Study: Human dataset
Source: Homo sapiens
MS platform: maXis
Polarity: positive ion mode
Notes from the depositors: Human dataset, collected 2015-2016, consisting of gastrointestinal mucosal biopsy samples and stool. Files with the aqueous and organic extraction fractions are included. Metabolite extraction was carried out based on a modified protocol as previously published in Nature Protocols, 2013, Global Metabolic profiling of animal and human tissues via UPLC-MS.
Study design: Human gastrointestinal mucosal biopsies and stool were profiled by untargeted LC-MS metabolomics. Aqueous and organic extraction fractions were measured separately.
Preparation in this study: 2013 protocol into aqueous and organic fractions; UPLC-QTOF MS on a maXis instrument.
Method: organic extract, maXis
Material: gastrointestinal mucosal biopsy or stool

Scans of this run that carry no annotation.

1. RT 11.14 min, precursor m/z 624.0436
393.9761=4.1|475.9989=4.2|540.0145=10.2|558.0239=4.5|622.0386=100.0

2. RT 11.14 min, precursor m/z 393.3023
57.9871=8.8|91.0738=10.1|121.0312=8.1|122.9801=9.7|124.9676=8.1|149.0268=100.0|150.0289=12.7|167.0105=8.4|167.0388=13.0|168.0345=8.1|171.0031=9.1|173.0142=17.7|184.0777=34.4|184.9904=9.6|185.0796=9.2|189.0087=10.1|199.0010=8.4|211.0131=8.5|237.2491=9.3|253.1304=8.4|262.2521=9.7|264.2684=15.8

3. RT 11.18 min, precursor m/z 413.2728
157.9508=9.2|163.0131=9.0|171.0022=14.8|178.9271=9.4|183.0293=10.0|184.0760=22.7|189.0168=24.0|199.1526=11.8|203.0565=10.7|211.9875=12.0|260.9350=9.4|272.7964=9.4|278.2870=12.0|301.1442=40.7|322.0395=10.8|329.8375=9.2|335.9959=9.4|338.8037=9.4|340.2395=9.4|347.1638=9.2|410.4698=22.5|413.2735=100.0

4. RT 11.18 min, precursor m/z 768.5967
111.1207=5.9|146.9846=40.8|164.0063=9.6|184.0767=100.0|185.0815=7.1|264.2736=5.0|389.3074=5.9|563.5481=24.1|564.5549=12.8|585.5308=13.2|586.5212=6.5|627.5427=7.9|628.5458=5.2|629.5610=6.4|631.5751=10.4|707.5122=10.6|709.5244=50.9|710.5257=20.0|711.5323=10.6|725.5139=9.3|766.5761=8.9|768.5975=40.9

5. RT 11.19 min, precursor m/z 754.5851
95.0860=5.1|107.0900=5.4|135.1180=7.5|157.1042=5.2|184.0761=100.0|185.0798=10.4|186.0794=7.8|187.1506=4.8|189.1602=5.4|202.1655=6.9|339.2905=5.5|361.2793=42.8|362.2802=11.2|363.2947=34.1|364.2985=8.5|392.2985=6.8|393.2980=6.2|499.1833=5.2|573.4948=5.1|574.4866=4.9|611.5338=8.0|613.5598=7.8

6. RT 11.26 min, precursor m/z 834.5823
124.9985=4.7|146.9790=16.1|184.0704=100.0|185.0757=6.5|629.5371=7.2|651.5193=12.0|652.5278=6.8|652.5826=8.7|653.5344=4.6|775.5101=8.8|834.5790=13.1

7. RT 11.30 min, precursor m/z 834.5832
146.9803=19.3|184.0709=100.0|185.0742=8.7|651.5208=12.6|652.5240=7.1|775.5106=9.8|834.5890=16.6

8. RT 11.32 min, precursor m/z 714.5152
121.1040=6.6|184.0757=100.0|185.0787=6.5|237.2314=7.7|263.2434=4.1|339.2935=12.8|340.2979=4.8|573.4924=32.5|574.4980=13.3|575.5128=4.4|577.5718=4.0

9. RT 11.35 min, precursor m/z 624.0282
477.9861=6.6|540.0032=15.2|558.0129=5.8|622.0257=100.0

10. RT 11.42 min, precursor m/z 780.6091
125.0045=5.0|146.9867=10.8|184.0798=100.0|185.0830=7.4|307.3086=8.2|387.3056=4.3|389.3177=44.1|390.3171=13.0|392.3024=9.1|639.5906=4.0

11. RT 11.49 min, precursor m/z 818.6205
125.0027=4.1|184.0788=100.0|185.0814=19.5|186.0837=11.2|265.2584=7.7|339.2979=6.6|352.2949=5.3|630.5721=4.5|631.5845=12.4|632.5856=5.7|633.6022=25.0|634.5984=16.5|635.5563=5.3|635.6045=4.7|738.5652=4.2|759.5544=8.8|760.5482=4.4|818.6302=4.8

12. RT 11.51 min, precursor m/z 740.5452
97.1034=6.4|121.1057=7.1|123.1205=8.8|125.0047=9.5|146.9849=8.3|177.1682=7.5|184.0787=100.0|185.0819=7.7|255.1383=6.2|263.2505=7.6|306.2896=6.5|337.2795=6.9|535.4844=6.5|537.5360=11.4|597.5023=7.3|598.4968=11.7|599.5178=89.9|600.5214=45.6|601.5235=15.7|603.5607=16.8|683.5176=8.1|684.5226=10.6

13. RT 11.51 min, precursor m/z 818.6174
135.1184=4.4|146.9827=4.6|184.0784=100.0|185.0805=12.3|186.0833=9.3|339.2978=4.1|631.5829=18.7|632.5850=9.7|633.5972=29.2|634.5972=11.8|636.5548=4.9|759.5485=8.5|818.6240=4.3

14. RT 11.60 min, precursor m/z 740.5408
118.0717=7.3|125.0046=8.6|146.9865=28.4|149.1382=7.2|150.1407=7.4|184.0788=100.0|221.1720=7.8|263.2425=27.0|266.2578=7.5|319.2702=13.4|337.2813=19.1|537.5448=10.1|551.5272=8.3|599.5184=96.2|600.5187=37.6|601.5317=26.0|603.5485=15.1|605.5676=9.2|681.5253=8.9|683.5198=31.8|737.5576=7.4|738.5586=8.4

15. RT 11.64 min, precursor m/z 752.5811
125.0034=6.1|184.0787=100.0|185.0803=9.5|186.0846=4.1|361.2858=12.8|363.2987=13.5

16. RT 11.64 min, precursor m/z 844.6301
94.0776=12.6|113.1351=12.4|149.1381=12.8|184.0777=100.0|263.2489=13.5|265.2608=14.8|339.3000=15.7|352.2962=24.1|361.2829=13.0|365.0445=17.2|605.5753=12.4|633.5829=18.2|655.5653=15.0|656.6448=12.8|657.5954=18.9|659.6130=89.8|660.6164=39.3|661.6169=23.9|697.5175=12.4|715.4228=13.0|785.5867=22.4|844.6330=15.9

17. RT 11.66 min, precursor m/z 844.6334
127.1498=8.0|146.9857=14.6|184.0787=100.0|185.0825=18.3|204.0917=8.5|207.0672=8.1|265.2533=8.9|305.9849=10.4|339.2942=11.3|341.3191=8.8|352.2888=8.5|359.2684=8.4|364.0087=10.7|427.0203=8.0|532.1190=8.9|562.2261=9.1|605.5614=19.7|655.5653=9.6|656.5854=18.0|659.6148=46.5|660.6246=32.5|661.6238=14.0

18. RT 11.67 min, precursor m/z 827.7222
146.9865=15.1|184.0789=100.0|185.0793=6.5|645.5036=9.3|647.5101=4.4|769.4953=13.8|770.4976=5.5

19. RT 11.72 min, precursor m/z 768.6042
146.9869=10.0|184.0794=100.0|563.5552=6.1|624.5223=6.0|625.5278=6.4|631.5812=4.2|709.5334=16.5|710.5404=7.3|768.6068=16.2

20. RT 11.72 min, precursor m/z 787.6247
184.0793=100.0|185.0820=10.9|605.5667=26.5|606.5704=8.3

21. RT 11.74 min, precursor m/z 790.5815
109.1053=6.5|184.0787=90.7|185.0813=10.6|265.2596=7.3|339.2976=7.4|341.3136=7.1|352.2952=6.3|603.5520=7.0|605.5674=100.0|606.5709=35.4|607.5763=8.6

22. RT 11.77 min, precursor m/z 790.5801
95.0889=4.6|184.0783=88.4|185.0819=9.6|265.2590=7.9|267.2748=7.1|339.2973=5.2|341.3125=7.4|352.2939=8.0|603.5521=7.2|605.5665=100.0|606.5690=39.8|607.5720=8.0

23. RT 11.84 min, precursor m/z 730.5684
135.1150=4.1|184.0722=100.0|185.0759=7.6|294.3133=4.8|307.2955=5.3|339.2862=41.3|340.2884=12.1|392.2873=7.9|589.5508=4.6

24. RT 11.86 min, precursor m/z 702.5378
109.0978=4.5|124.9994=5.3|184.0716=100.0|264.2739=4.3|313.2719=29.2|314.2718=6.5|339.2867=12.1|340.2910=5.2|392.2849=4.9|563.5332=4.8

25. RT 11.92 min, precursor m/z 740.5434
119.0890=4.7|133.1055=4.1|184.0792=8.9|203.1849=9.3|239.2444=6.8|313.2821=49.7|314.2852=14.3|330.2883=6.7|361.2824=4.0|599.5191=100.0|600.5227=42.8|601.5251=10.2

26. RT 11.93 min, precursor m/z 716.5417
109.1041=6.1|123.1187=4.1|137.1344=4.3|184.0792=25.6|239.2444=9.7|263.2434=6.9|306.2859=8.8|313.2807=4.8|337.2859=7.0|339.2976=4.3|575.5190=100.0|575.6133=4.1|576.5225=38.3|577.5259=12.0

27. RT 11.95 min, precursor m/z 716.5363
123.1202=5.4|184.0760=14.9|239.2425=6.5|263.2417=6.2|306.2845=10.0|313.2800=5.3|337.2808=5.2|575.5140=100.0|576.5170=45.2|577.5225=10.7

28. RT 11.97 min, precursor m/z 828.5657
146.9845=17.0|184.0774=100.0|623.5106=4.6|645.4957=29.2|646.4991=7.3|769.4926=12.4|770.4948=6.2|828.5692=19.5

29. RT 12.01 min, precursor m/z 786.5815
146.9788=14.2|184.0693=100.0|185.0723=6.8|601.4993=4.7|605.5349=12.6|725.4885=5.0|784.5594=7.7|786.5789=7.5

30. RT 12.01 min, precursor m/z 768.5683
146.9777=8.0|184.0694=100.0|185.0733=6.1|625.5019=13.0|626.5063=6.7|709.4969=11.7|710.4982=4.2|768.5651=8.8

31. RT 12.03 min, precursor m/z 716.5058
109.0989=5.5|123.1138=5.5|184.0697=4.7|239.2316=6.7|263.2293=8.0|306.2722=6.0|313.2660=5.0|337.2646=5.0|575.4891=100.0|576.4919=42.7|577.4957=10.5

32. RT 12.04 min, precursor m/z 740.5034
109.0990=5.8|120.9628=15.2|122.9665=5.9|131.0835=7.1|164.0036=30.5|184.0690=37.7|203.1743=16.2|239.2324=14.1|282.2701=6.6|313.2649=49.3|314.2648=13.1|330.2694=15.2|575.4844=13.9|576.4915=8.3|597.4668=25.7|598.4711=9.7|599.4878=100.0|600.4908=37.8|601.4935=25.0|695.4455=9.5|696.4388=8.4|738.4852=15.5

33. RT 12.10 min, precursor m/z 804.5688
146.9855=67.5|184.0773=94.3|185.0797=5.5|313.2813=16.5|314.2858=4.9|478.3378=4.3|489.2484=6.0|599.5150=25.7|600.5211=6.4|621.4984=100.0|622.5004=42.5|623.5065=11.7|745.4933=62.8|746.4983=30.8|747.5027=13.2|804.5692=66.3

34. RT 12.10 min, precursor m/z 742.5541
109.1027=6.9|184.0777=78.2|263.2422=6.1|265.2567=12.5|306.2865=11.9|308.3013=4.9|313.2823=8.5|337.2804=6.2|339.2969=5.2|599.5157=8.0|600.5209=4.1|601.5317=100.0|602.5337=42.7|603.5379=11.3|604.5386=4.3|605.5630=5.1

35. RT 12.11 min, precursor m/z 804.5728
146.9860=83.1|147.9899=4.4|184.0783=63.6|185.0818=4.8|203.1849=6.8|239.2424=5.1|313.2811=15.9|314.2870=4.1|489.2504=5.4|599.5185=15.6|600.5203=7.3|621.5015=100.0|622.5043=43.0|623.5071=12.3|745.4973=68.8|746.5001=32.5|747.5066=7.6|804.5726=81.2

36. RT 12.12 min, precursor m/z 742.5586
109.1040=5.2|123.1198=4.9|184.0789=39.3|263.2441=7.9|265.2587=8.5|306.2865=6.2|337.2808=4.5|339.2985=4.1|601.5347=100.0|602.5375=38.9|603.5416=12.9

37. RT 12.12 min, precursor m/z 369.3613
96.0914=17.4|107.0891=19.5|109.1063=17.2|120.0911=18.0|121.1039=20.4|123.1219=23.9|133.1055=21.1|135.1210=37.2|147.1213=100.0|149.1374=26.4|159.1212=16.7|161.1370=73.9|163.1526=19.4|173.1417=17.6|175.1514=23.6|201.1678=30.1|203.1881=19.4|215.1851=36.8|243.2176=25.2|259.2517=27.5|273.2704=19.7|369.3614=48.6

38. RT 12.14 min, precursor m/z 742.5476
109.1022=4.1|184.0753=21.9|247.2452=4.1|263.2395=6.9|265.2555=7.1|306.2816=5.6|601.5262=100.0|602.5291=37.4|603.5323=11.4

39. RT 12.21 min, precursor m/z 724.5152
119.0836=8.9|121.1007=5.3|133.0981=5.6|135.1153=5.5|137.1275=6.5|145.0996=5.9|157.1000=4.9|161.1267=5.8|184.0695=13.9|201.1630=5.5|203.1768=11.4|227.1739=5.2|266.2812=13.2|269.2224=5.3|279.2629=16.6|280.2672=7.9|284.2956=5.4|361.2672=100.0|362.2704=19.3|364.2548=24.7|365.2607=5.8|583.4955=8.2

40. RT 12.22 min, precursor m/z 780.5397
146.9802=36.8|184.0711=100.0|185.0737=4.2|575.4936=10.4|597.4757=19.9|598.4788=8.1|721.4658=17.0|722.4703=7.9|780.5391=22.9

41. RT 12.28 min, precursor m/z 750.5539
107.0886=6.6|121.1050=6.0|123.1201=5.7|135.1196=5.9|147.1194=5.3|164.0094=10.7|184.0764=100.0|185.0796=17.0|266.2879=9.6|279.2702=6.3|361.2784=20.6|364.2715=11.5|365.2805=4.5|387.2956=58.0|388.2981=23.4|389.3014=6.1|392.2937=5.0|606.5596=7.9|610.5328=5.1|611.5531=5.6|612.5498=4.6|747.6325=4.5

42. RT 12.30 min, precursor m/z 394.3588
106.0685=1.6|118.0808=0.9|133.0923=0.9|134.1004=15.3|134.1281=0.9|135.1029=1.4|162.0110=1.1|167.0414=0.9|173.0157=0.9|184.0808=2.0|188.0983=0.9|215.1192=1.2|228.0574=0.8|281.8105=0.9|282.2332=1.2|311.6597=0.9|322.2629=2.9|323.2711=4.0|324.2687=1.5|358.2977=1.1|363.0088=1.0|394.3587=100.0

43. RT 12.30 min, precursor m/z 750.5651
117.0762=6.4|119.0900=7.7|121.1041=11.2|129.0759=6.2|175.1505=6.5|184.0795=100.0|185.0822=16.0|186.0828=8.3|266.2921=9.7|279.2766=9.7|305.2945=8.3|361.2840=58.0|362.2899=7.9|364.2711=18.6|365.2758=6.2|387.3014=69.4|388.3054=26.5|390.2881=9.1|606.5697=6.4|609.5432=8.2|611.5533=11.4|612.5552=8.4

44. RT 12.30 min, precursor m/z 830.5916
125.0082=4.6|146.9860=65.4|184.0791=73.2|185.0809=9.4|203.1835=4.9|305.9895=5.3|324.6608=5.1|339.2986=9.1|340.2973=8.8|441.2527=5.1|548.3334=4.9|560.0724=5.0|625.5369=16.0|626.5372=4.8|627.5945=5.7|647.5187=95.6|648.5245=42.4|649.5267=12.2|771.5125=49.9|772.5207=24.1|773.5254=10.0|830.5933=100.0

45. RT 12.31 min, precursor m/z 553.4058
263.2060=10.0|264.2762=7.3|282.3012=4.2|283.2706=4.0|312.1896=4.4|313.1914=100.0|314.1940=32.4|315.1869=13.1|550.6484=4.2|553.4061=40.2

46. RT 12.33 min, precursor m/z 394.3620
134.1019=14.8|135.1050=2.2|187.0163=0.7|252.1846=0.8|322.2650=2.6|323.2721=3.3|324.2747=0.7|394.3620=100.0

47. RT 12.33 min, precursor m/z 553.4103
263.2071=11.5|282.2880=5.1|312.1807=4.5|313.1924=100.0|314.1970=22.8|315.1834=6.5|551.3787=4.5|553.4089=36.5

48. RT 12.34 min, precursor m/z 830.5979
125.0083=5.9|125.1061=5.0|146.9876=61.7|164.9988=10.3|184.0794=100.0|185.0818=8.4|339.3010=17.2|489.2583=7.9|526.3451=6.3|534.4193=5.0|625.5435=34.2|626.5479=6.9|627.5552=6.3|647.5228=93.2|648.5292=34.6|649.5381=13.4|649.6574=5.2|771.5222=72.2|772.5200=23.4|773.5407=9.1|829.0609=8.8|830.5966=86.7

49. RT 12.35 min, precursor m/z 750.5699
95.0895=6.1|107.0897=6.5|119.0901=10.4|121.1061=8.5|133.1052=7.9|135.1222=7.4|147.1230=5.5|175.1546=6.6|184.0797=38.5|203.1872=16.6|269.2363=9.4|292.3109=14.1|305.2943=7.3|330.2914=7.3|361.2872=100.0|362.2901=21.8|387.3042=18.5|390.2896=26.9|391.2942=7.9|464.3326=6.2|609.5463=11.3|610.5452=7.0

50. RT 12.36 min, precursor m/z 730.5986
95.0897=6.0|109.1038=7.7|121.1059=9.5|125.0033=7.2|135.1208=6.7|163.1549=4.7|184.0800=87.7|265.2634=6.5|294.3249=7.0|307.3101=9.6|308.3073=9.3|312.3372=5.2|337.2899=5.5|339.3008=100.0|340.3033=26.0|341.3085=7.1|367.3345=5.2|392.3052=16.3|393.3122=6.3|589.5389=34.9|590.5482=9.3|591.5892=11.8

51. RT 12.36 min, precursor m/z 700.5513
98.0744=8.0|109.1066=9.6|149.1395=12.6|175.1561=8.1|263.2530=11.9|266.2964=16.9|279.2790=10.3|280.2752=8.0|306.2878=9.1|311.2678=13.5|313.2812=19.2|337.2875=100.0|338.2902=18.4|339.3029=25.9|364.2761=22.0|365.2771=7.7|422.7543=8.4|559.5350=7.6|560.5263=8.9|561.5475=24.3|562.5532=8.3|563.5679=8.0

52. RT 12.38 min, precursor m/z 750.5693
105.0741=5.0|107.0900=5.3|119.0899=8.8|121.1054=5.5|129.0615=4.3|131.0912=4.8|133.1063=7.9|147.1216=6.7|161.1389=4.8|184.0796=18.1|203.1858=13.5|269.2340=6.8|292.3096=8.1|293.3128=4.3|305.2928=4.6|361.2858=100.0|362.2886=22.4|363.2922=5.7|387.3000=4.1|390.2889=27.3|391.2926=8.0|609.5435=7.8

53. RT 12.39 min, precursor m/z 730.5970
97.1041=5.1|107.0904=5.1|135.1224=11.4|137.1365=6.2|149.1363=5.8|163.1520=5.1|184.0794=79.6|185.0791=8.0|265.2624=9.2|294.3268=9.5|306.2894=5.2|307.3093=19.7|308.3098=8.5|337.2870=6.8|339.3007=100.0|340.3054=21.7|341.3073=5.7|392.3043=24.0|393.3094=10.9|589.5401=28.1|590.5543=8.1|591.5855=9.5

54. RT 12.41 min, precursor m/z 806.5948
146.9871=56.4|184.0800=100.0|185.0834=5.5|601.5386=14.8|602.5441=6.0|623.5205=35.7|624.5272=12.1|625.5281=4.0|627.5504=5.6|747.5170=27.2|748.5229=11.5|751.5471=5.2|806.5944=40.9

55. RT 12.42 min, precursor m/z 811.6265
146.9873=27.4|184.0798=100.0|185.0825=8.1|605.5681=7.6|627.5546=17.0|628.5554=4.6|749.5267=4.2|751.5478=12.1|752.5521=5.8|808.6039=6.3|809.6111=4.9|811.6311=9.3

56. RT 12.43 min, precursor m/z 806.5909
146.9870=76.8|184.0793=100.0|185.0824=6.4|465.2526=6.8|601.5342=17.7|602.5389=10.5|623.5173=43.1|624.5201=22.3|625.5264=5.6|627.5499=4.9|747.5134=32.3|748.5179=16.4|751.5466=4.8|806.5903=41.6

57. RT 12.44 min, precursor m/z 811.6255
146.9866=24.9|184.0787=100.0|185.0821=9.4|605.5662=8.7|625.5253=5.2|627.5490=13.9|628.5536=7.2|751.5449=13.7|752.5507=6.0|808.6019=8.4|809.6101=5.0|811.6221=8.5

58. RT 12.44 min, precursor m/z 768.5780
119.0851=4.1|120.9713=4.8|135.1206=5.5|146.9870=6.8|184.0791=100.0|185.0820=6.6|332.3032=5.3|363.2940=4.6|627.5521=28.9|628.5569=16.5|709.5325=7.0|710.5292=5.2|766.6052=5.3

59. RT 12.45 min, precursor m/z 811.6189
125.0027=5.0|146.9857=45.9|184.0773=100.0|185.0812=9.0|504.3537=4.7|605.5602=8.3|606.5676=4.3|624.5179=5.4|625.5224=5.2|627.5443=10.3|628.5473=6.5|751.5388=14.4|752.5432=6.7|807.5798=4.5|808.5941=8.1|809.6065=4.7|811.6179=9.7

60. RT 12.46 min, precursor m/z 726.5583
95.0860=6.8|105.0717=6.0|109.1027=6.4|123.1192=6.1|133.1048=6.7|149.1368=6.2|175.1514=6.1|266.2923=7.3|279.2758=6.9|306.2863=7.5|337.2809=100.0|337.3313=5.8|338.2834=41.2|339.2963=48.9|361.2840=18.1|362.2861=6.6|363.2977=7.3|390.2838=23.1|391.2918=9.6|392.2990=5.7|585.5321=16.3|586.5464=6.0

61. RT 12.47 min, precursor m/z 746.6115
119.0876=4.5|184.0776=100.0|185.0803=8.3|187.1510=4.8|203.1837=4.1|361.2822=22.8|390.2818=6.8|602.5336=6.6|603.5478=4.2|605.5605=11.8|606.5690=6.3

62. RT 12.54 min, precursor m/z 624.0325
393.9700=4.8|475.9944=4.6|477.9898=6.6|540.0058=14.6|558.0154=4.1|622.0286=100.0

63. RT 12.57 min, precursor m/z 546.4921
104.0280=9.6|116.0550=10.2|146.9857=10.6|163.1514=22.3|177.1341=8.7|195.1027=9.2|225.1123=9.4|229.1445=10.0|233.1882=11.5|265.2549=10.9|292.0513=11.3|334.1723=9.2|411.9832=7.7|419.2247=9.1|485.2601=8.5|489.4201=10.6|505.3657=12.1|543.3922=16.4|544.2432=9.6|544.4023=8.7|544.5586=13.2|546.4911=100.0
